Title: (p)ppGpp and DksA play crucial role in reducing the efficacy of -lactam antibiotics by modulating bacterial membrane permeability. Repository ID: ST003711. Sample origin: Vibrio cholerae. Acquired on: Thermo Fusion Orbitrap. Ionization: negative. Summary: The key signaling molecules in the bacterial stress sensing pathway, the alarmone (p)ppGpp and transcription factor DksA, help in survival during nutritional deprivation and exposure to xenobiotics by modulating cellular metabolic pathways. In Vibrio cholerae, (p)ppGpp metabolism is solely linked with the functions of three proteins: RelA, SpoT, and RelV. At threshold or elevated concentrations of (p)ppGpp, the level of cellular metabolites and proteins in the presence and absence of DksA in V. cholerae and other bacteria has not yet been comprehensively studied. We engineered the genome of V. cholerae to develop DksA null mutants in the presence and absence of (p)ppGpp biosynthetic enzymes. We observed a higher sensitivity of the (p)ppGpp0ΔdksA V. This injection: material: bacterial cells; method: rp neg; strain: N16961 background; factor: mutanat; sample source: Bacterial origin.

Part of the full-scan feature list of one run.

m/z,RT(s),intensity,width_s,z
136.863,283,1.0e4,25,-
365.889,283,6.3e3,83,-
464.879,283,4.7e3,32,-
344.911,283,4.0e3,41,-
174.829,283,3.9e3,19,-
153.900,283,3.3e3,14,-
208.937,284,7.8e3,11,-
90.952,284,3.1e3,12,-
159.986,286,4.2e3,11,-
191.931,286,3.7e3,16,-
501.824,286,2.9e3,12,-
535.085,288,1.6e4,12,2
112.999,288,1.4e4,16,-
149.003,288,4.3e3,14,-
203.886,288,3.9e3,50,-
235.909,288,3.7e3,9,-
169.087,288,3.6e3,30,-
453.868,288,3.5e3,16,-
111.009,288,3.4e3,23,-
556.816,288,2.7e3,16,-
146.923,290,2.1e4,237,-
91.014,290,1.7e4,35,-
561.541,290,1.0e4,16,-
139.040,290,3.9e3,28,-
220.845,290,3.8e3,16,-
587.997,290,3.2e3,11,-
235.004,290,3.0e3,21,-
121.944,292,2.2e4,94,-
91.235,292,7.2e3,23,-
187.934,292,3.2e3,9,-
201.113,292,2.7e3,21,-
127.001,293,4.4e3,60,-
511.792,293,4.2e3,25,-
150.999,293,3.4e3,11,-
343.867,295,4.5e3,30,-
302.991,295,4.1e3,44,-
468.897,295,3.6e3,25,-
401.852,295,3.4e3,57,-
428.872,295,3.2e3,60,-
176.952,295,2.9e3,14,-
383.052,297,6.5e3,30,-
307.896,297,5.8e3,19,-
137.899,297,4.6e3,21,-
289.935,297,3.3e3,14,-
114.990,299,7.7e3,7,-
547.857,299,4.8e3,23,-
179.035,299,4.4e3,23,-
280.938,299,4.0e3,11,-
186.929,299,3.7e3,35,-
146.932,299,3.0e3,37,-
112.999,300,1.6e4,12,-
136.863,300,8.0e3,44,-
192.993,300,6.2e3,103,-
193.952,300,4.7e3,106,-
524.849,300,3.3e3,48,-
413.882,300,3.2e3,11,-
527.872,300,3.1e3,18,-
146.944,300,3.1e3,41,-
321.905,300,2.3e3,11,-
456.861,302,3.6e3,16,-
111.045,302,3.3e3,19,-
181.072,302,3.2e3,39,-
113.000,304,1.2e4,9,-
148.919,304,8.9e3,167,-
112.004,304,4.5e3,27,-
345.894,304,3.4e3,39,-
270.971,304,3.0e3,21,-
92.010,304,2.7e3,9,-
359.871,304,2.7e3,11,-
579.841,304,2.6e3,23,-
225.927,306,8.7e3,156,-
253.827,306,3.7e3,7,-
271.835,306,3.2e3,19,-
286.909,306,3.2e3,11,-
282.841,306,2.6e3,12,-
222.950,308,4.4e3,25,-
174.887,308,3.8e3,12,-
257.955,308,3.1e3,28,-
111.009,309,3.1e3,11,-
168.949,309,2.9e3,25,-
352.912,309,2.7e3,12,-
393.850,309,2.7e3,11,-
303.896,311,5.2e3,83,-
281.854,311,3.7e3,76,-
237.908,311,3.0e3,16,-
547.565,311,2.9e3,16,-
159.986,311,2.2e3,9,-
325.862,313,1.6e4,411,-
435.906,313,4.0e3,18,-
262.912,313,3.8e3,32,-
182.900,313,3.7e3,37,-
480.886,313,3.5e3,51,-
158.046,315,3.9e3,35,-
272.912,315,3.4e3,30,-
298.888,315,3.2e3,14,-
123.020,315,2.9e3,14,-
208.932,315,2.9e3,25,-
172.941,315,2.4e3,14,-
187.061,316,4.0e3,19,-
269.213,316,3.1e3,7,-
403.556,318,1.8e4,19,-
90.995,318,1.1e4,41,-
91.235,318,7.4e3,16,-
134.988,318,4.2e3,19,-
315.878,318,3.9e3,11,-
155.035,318,3.8e3,21,-
145.942,318,3.4e3,23,-
236.999,318,3.4e3,21,-
90.993,320,1.6e4,44,-
155.071,320,5.3e3,122,-
150.999,320,4.2e3,59,-
227.967,320,4.0e3,23,-
174.829,320,3.8e3,27,-
185.866,320,3.1e3,32,-
158.847,320,2.9e3,16,-
177.040,320,2.9e3,12,-
536.885,320,2.6e3,9,-
343.894,322,8.3e3,89,-
114.990,322,8.0e3,43,-
184.950,322,5.4e3,21,-
88.988,322,4.9e3,60,-
393.894,322,4.7e3,80,-
289.934,322,4.2e3,27,-
367.052,322,3.9e3,19,-
253.827,322,3.8e3,18,-
356.831,322,3.3e3,16,-
217.952,322,3.3e3,18,-
218.982,322,2.3e3,16,-
430.012,323,7.8e3,18,-
171.103,323,6.3e3,48,-
163.040,323,5.7e3,34,-
437.849,323,4.0e3,57,-
413.882,323,3.9e3,14,-
201.113,323,2.9e3,16,-
146.961,325,2.0e4,19,-
91.011,325,1.2e4,71,-
191.014,325,4.5e3,55,-
313.881,325,4.2e3,51,-
151.040,325,4.0e3,19,-
118.932,325,3.4e3,11,-
476.875,325,3.3e3,18,-
91.055,325,3.0e3,16,-
187.935,325,2.5e3,9,-
127.040,327,7.3e3,53,-
398.887,327,4.7e3,58,-
169.087,327,4.2e3,34,-
141.019,327,3.9e3,44,-
149.003,327,3.8e3,25,-
219.863,327,3.7e3,57,-
385.868,329,3.5e3,12,-
611.812,329,3.0e3,16,-
456.879,331,5.6e3,244,-
193.035,331,5.6e3,58,-
384.042,331,5.4e3,19,-
124.040,331,5.4e3,305,-
456.862,331,4.3e3,9,-
216.880,331,4.1e3,44,-
196.011,331,4.1e3,21,-
191.931,331,4.1e3,12,-
377.006,331,4.0e3,36,-
488.829,331,3.3e3,19,-
246.965,331,2.6e3,9,-
91.235,332,6.3e3,30,-
375.844,332,4.1e3,36,-
558.055,334,1.3e4,9,-
475.838,334,4.4e3,69,-
136.863,336,5.8e3,7,-
365.850,336,5.2e3,71,-
140.035,336,3.7e3,20,-
345.894,336,3.4e3,16,-
76.012,336,2.8e3,18,-
270.971,338,4.4e3,83,-
234.912,338,3.9e3,20,-
224.999,338,3.8e3,30,-
159.982,338,3.4e3,30,-
203.886,338,3.2e3,32,-
424.912,338,3.0e3,21,-
233.861,339,3.9e3,11,-
168.949,339,3.9e3,21,-
269.212,339,3.5e3,12,-
271.835,339,3.4e3,16,-
126.881,339,3.4e3,28,-
199.887,339,2.6e3,20,-
91.014,341,1.6e4,30,-
94.925,341,5.4e3,94,-
420.841,341,4.9e3,46,-
548.874,341,4.7e3,32,-
250.145,341,4.3e3,25,-
428.872,341,3.1e3,11,-
136.893,341,2.6e3,14,-
262.912,343,5.3e3,21,-
464.879,343,5.1e3,30,-
576.864,343,3.9e3,18,-
589.843,343,2.9e3,11,-
136.863,345,7.5e3,13,-
352.912,345,4.6e3,14,-
187.934,345,4.5e3,16,-
198.923,345,3.5e3,46,-
409.006,345,3.2e3,12,-
492.806,345,3.0e3,20,-
